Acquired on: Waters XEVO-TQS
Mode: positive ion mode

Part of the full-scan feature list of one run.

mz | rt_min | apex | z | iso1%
199.869 | 1.79 | 2.2e7 | - | -
201.854 | 1.79 | 2.2e7 | - | -
202.238 | 1.79 | 2.1e7 | - | -
136.424 | 2.06 | 6.1e7 | - | -
135.527 | 2.06 | 2.4e7 | - | -
137.128 | 2.06 | 1.9e7 | - | -
137.320 | 2.06 | 1.4e7 | - | -
135.655 | 2.11 | 1.2e8 | - | -
136.360 | 2.11 | 1.1e8 | - | -
135.591 | 2.11 | 9.9e7 | - | -
136.488 | 2.11 | 2.3e7 | - | -
137.256 | 2.11 | 1.7e7 | - | -
136.808 | 2.11 | 1.6e7 | - | -
312.414 | 2.11 | 9.3e6 | - | -
136.616 | 2.16 | 9.0e6 | - | -
162.865 | 2.21 | 1.7e7 | - | -
311.902 | 2.21 | 1.3e7 | - | -
162.545 | 2.21 | 1.0e7 | - | -
258.127 | 2.21 | 9.6e6 | - | -
159.728 | 2.21 | 8.8e6 | - | -
184.952 | 2.27 | 2.2e7 | - | -
162.993 | 2.27 | 1.9e7 | - | -
224.901 | 2.27 | 1.8e7 | - | -
165.170 | 2.27 | 1.7e7 | - | -
122.018 | 2.27 | 1.7e7 | - | -
166.514 | 2.27 | 1.6e7 | - | -
121.826 | 2.27 | 1.6e7 | - | -
162.609 | 2.27 | 1.3e7 | - | -
121.698 | 2.27 | 1.2e7 | - | -
120.162 | 2.27 | 1.2e7 | - | -
311.774 | 2.27 | 1.2e7 | - | -
257.743 | 2.27 | 1.1e7 | - | -
257.807 | 2.27 | 1.1e7 | - | -
210.176 | 2.27 | 1.0e7 | - | -
201.342 | 2.27 | 9.4e6 | - | -
257.679 | 2.27 | 8.9e6 | - | -
165.490 | 2.32 | 4.4e7 | - | -
166.322 | 2.32 | 3.1e7 | - | -
182.904 | 2.32 | 2.6e7 | - | -
166.770 | 2.32 | 2.6e7 | - | -
121.954 | 2.32 | 1.7e7 | - | -
122.082 | 2.32 | 1.7e7 | - | -
163.057 | 2.32 | 1.6e7 | - | -
311.838 | 2.32 | 1.4e7 | - | -
227.014 | 2.32 | 1.3e7 | - | -
119.970 | 2.32 | 1.3e7 | - | -
119.906 | 2.32 | 1.2e7 | - | -
184.376 | 2.32 | 1.1e7 | - | -
146.859 | 2.32 | 1.0e7 | - | -
159.984 | 2.32 | 9.1e6 | - | -
205.247 | 2.37 | 3.8e7 | - | -
209.088 | 2.37 | 2.2e7 | - | -
145.131 | 2.37 | 1.9e7 | - | -
184.696 | 2.37 | 1.8e7 | - | -
162.801 | 2.37 | 1.6e7 | - | -
225.157 | 2.37 | 1.5e7 | - | -
165.426 | 2.37 | 1.5e7 | - | -
312.222 | 2.37 | 1.4e7 | - | -
312.158 | 2.37 | 1.3e7 | - | -
311.710 | 2.37 | 1.2e7 | - | -
210.048 | 2.37 | 1.1e7 | - | -
146.987 | 2.37 | 1.1e7 | - | -
146.731 | 2.37 | 1.0e7 | - | -
119.778 | 2.37 | 9.5e6 | - | -
163.889 | 2.43 | 1.3e8 | - | -
163.953 | 2.43 | 1.3e8 | - | -
166.002 | 2.43 | 8.8e7 | - | -
165.874 | 2.43 | 8.6e7 | - | -
166.194 | 2.43 | 6.8e7 | - | -
165.554 | 2.43 | 6.7e7 | - | -
205.055 | 2.43 | 5.9e7 | - | -
167.923 | 2.43 | 5.6e7 | - | -
167.795 | 2.43 | 5.6e7 | - | -
204.927 | 2.43 | 5.4e7 | - | -
204.991 | 2.43 | 5.4e7 | - | -
166.258 | 2.43 | 5.3e7 | - | -
204.799 | 2.43 | 5.3e7 | - | -
204.863 | 2.43 | 5.2e7 | - | -
205.183 | 2.43 | 4.9e7 | - | -
167.667 | 2.43 | 4.9e7 | - | -
204.671 | 2.43 | 4.4e7 | - | -
204.735 | 2.43 | 4.3e7 | - | -
167.539 | 2.43 | 3.8e7 | - | -
207.039 | 2.43 | 3.4e7 | - | -
206.911 | 2.43 | 3.4e7 | - | -
206.847 | 2.43 | 3.1e7 | - | -
207.103 | 2.43 | 3.1e7 | - | -
207.167 | 2.43 | 2.9e7 | - | -
166.898 | 2.43 | 2.9e7 | - | -
205.311 | 2.43 | 2.8e7 | - | -
206.719 | 2.43 | 2.8e7 | - | -
204.543 | 2.43 | 2.8e7 | - | -
209.024 | 2.43 | 2.7e7 | - | -
206.783 | 2.43 | 2.7e7 | - | -
206.655 | 2.43 | 2.7e7 | - | -
207.232 | 2.43 | 2.6e7 | - | -
182.712 | 2.43 | 2.5e7 | - | -
208.896 | 2.43 | 2.5e7 | - | -
209.152 | 2.43 | 2.4e7 | - | -
154.734 | 2.43 | 2.3e7 | - | -
144.939 | 2.43 | 2.3e7 | - | -
322.080 | 2.43 | 2.3e7 | - | -
222.724 | 2.43 | 2.3e7 | - | -
144.811 | 2.43 | 2.3e7 | - | -
321.952 | 2.43 | 2.2e7 | - | -
144.683 | 2.43 | 2.2e7 | - | -
144.747 | 2.43 | 2.2e7 | - | -
185.977 | 2.43 | 2.2e7 | - | -
144.875 | 2.43 | 2.2e7 | - | -
182.648 | 2.43 | 2.2e7 | - | -
184.312 | 2.43 | 2.2e7 | - | -
164.401 | 2.43 | 2.1e7 | - | -
166.578 | 2.43 | 2.1e7 | - | -
208.832 | 2.43 | 2.1e7 | - | -
208.704 | 2.43 | 2.0e7 | - | -
208.768 | 2.43 | 2.0e7 | - | -
165.106 | 2.43 | 1.9e7 | - | -
207.296 | 2.43 | 1.9e7 | - | -
164.914 | 2.43 | 1.8e7 | - | -
207.744 | 2.43 | 1.8e7 | - | -
164.786 | 2.43 | 1.8e7 | - | -
223.301 | 2.43 | 1.8e7 | - | -
204.479 | 2.43 | 1.8e7 | - | -
206.527 | 2.43 | 1.7e7 | - | -
184.632 | 2.43 | 1.7e7 | - | -
164.722 | 2.43 | 1.6e7 | - | -
208.576 | 2.43 | 1.6e7 | - | -
208.640 | 2.43 | 1.6e7 | - | -
207.680 | 2.43 | 1.6e7 | - | -
347.879 | 2.43 | 1.6e7 | - | -
162.929 | 2.43 | 1.5e7 | - | -
164.658 | 2.43 | 1.5e7 | - | -
165.234 | 2.43 | 1.5e7 | - | -
323.809 | 2.43 | 1.5e7 | - | -
321.504 | 2.43 | 1.5e7 | - | -
144.555 | 2.43 | 1.4e7 | - | -
226.758 | 2.43 | 1.4e7 | - | -
147.051 | 2.43 | 1.4e7 | - | -
350.760 | 2.43 | 1.3e7 | - | -
227.206 | 2.43 | 1.3e7 | - | -
226.822 | 2.43 | 1.3e7 | - | -
166.450 | 2.43 | 1.3e7 | - | -
164.593 | 2.43 | 1.3e7 | - | -
349.671 | 2.43 | 1.3e7 | - | -
155.310 | 2.43 | 1.2e7 | - | -
120.034 | 2.43 | 1.2e7 | - | -
312.030 | 2.43 | 1.2e7 | - | -
251.981 | 2.43 | 1.2e7 | - | -
226.694 | 2.43 | 1.2e7 | - | -
251.661 | 2.43 | 1.2e7 | - | -
146.795 | 2.43 | 1.1e7 | - | -
209.984 | 2.43 | 1.1e7 | - | -
312.094 | 2.43 | 1.1e7 | - | -
208.512 | 2.43 | 1.1e7 | - | -
347.623 | 2.43 | 1.1e7 | - | -
81.683 | 2.43 | 1.1e7 | - | -
280.661 | 2.43 | 1.1e7 | - | -
119.842 | 2.43 | 1.1e7 | - | -
251.917 | 2.43 | 1.1e7 | - | -
228.038 | 2.43 | 1.1e7 | - | -
228.102 | 2.43 | 1.1e7 | - | -
209.344 | 2.43 | 1.0e7 | - | -
164.529 | 2.43 | 1.0e7 | - | -
257.871 | 2.43 | 8.6e6 | - | -
227.270 | 2.43 | 8.5e6 | - | -
163.825 | 2.48 | 1.3e8 | - | -
164.017 | 2.48 | 1.3e8 | - | -
163.761 | 2.48 | 1.3e8 | - | -
164.081 | 2.48 | 1.3e8 | - | -
163.633 | 2.48 | 1.2e8 | - | -
164.209 | 2.48 | 1.1e8 | - | -
163.569 | 2.48 | 1.0e8 | - | -
165.938 | 2.48 | 8.6e7 | - | -
166.066 | 2.48 | 8.3e7 | - | -
166.130 | 2.48 | 7.7e7 | - | -
164.273 | 2.48 | 7.4e7 | - | -
163.505 | 2.48 | 7.2e7 | - | -
165.618 | 2.48 | 7.0e7 | - | -
182.007 | 2.48 | 5.7e7 | - | -
181.943 | 2.48 | 5.6e7 | - | -
181.879 | 2.48 | 5.5e7 | - | -
182.135 | 2.48 | 5.3e7 | - | -
167.987 | 2.48 | 5.3e7 | - | -
181.815 | 2.48 | 5.3e7 | - | -
182.071 | 2.48 | 5.3e7 | - | -
168.115 | 2.48 | 5.2e7 | - | -
167.859 | 2.48 | 5.2e7 | - | -
167.731 | 2.48 | 5.0e7 | - | -
205.119 | 2.48 | 4.9e7 | - | -
182.199 | 2.48 | 4.8e7 | - | -
181.751 | 2.48 | 4.6e7 | - | -
181.687 | 2.48 | 4.6e7 | - | -
168.179 | 2.48 | 4.5e7 | - | -
183.992 | 2.48 | 4.5e7 | - | -
183.928 | 2.48 | 4.4e7 | - | -
164.337 | 2.48 | 4.3e7 | - | -
183.864 | 2.48 | 4.2e7 | - | -
167.603 | 2.48 | 4.1e7 | - | -
184.120 | 2.48 | 4.0e7 | - | -
184.056 | 2.48 | 4.0e7 | - | -
